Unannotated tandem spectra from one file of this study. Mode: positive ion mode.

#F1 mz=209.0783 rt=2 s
76.9321,4
84.9605,10
107.0861,5
149.0602,5
163.1116,6
169.9281,4
209.0788,100

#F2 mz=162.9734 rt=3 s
84.9604,100
102.9708,18
103.0547,11
105.0340,5
120.9813,5
131.0495,72

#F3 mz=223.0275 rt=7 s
56.9657,15
81.0707,7
84.9606,9
95.0862,7
102.0922,6
123.1173,8
131.0500,8
143.0944,11
205.0172,6
223.0280,100

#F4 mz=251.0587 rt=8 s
56.9657,13
123.1171,4
193.0839,4
205.0176,10
223.0280,100
241.0386,69

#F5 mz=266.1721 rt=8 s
55.9351,3
72.0815,3
76.8923,2
131.0493,17
188.9603,3
194.0036,3
224.0312,3
242.0412,4
263.0279,3
266.1727,100

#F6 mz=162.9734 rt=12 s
84.9604,100
102.9708,16
103.0548,6
120.9812,5
131.0494,33

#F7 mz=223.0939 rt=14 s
52.0195,5
58.0897,5
64.9756,5
72.0048,6
84.9604,13
107.0861,7
122.8556,7
156.1851,7
177.7827,7
223.0945,100

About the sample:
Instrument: Q Exactive
Preparation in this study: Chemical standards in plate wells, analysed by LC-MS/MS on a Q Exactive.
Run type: standard
Material: chemical standards (plate 2)
Method: Q Exactive, re-run after instrument repair
Title: MSMS-Chooser - GNPS00002 CORRECT
MassIVE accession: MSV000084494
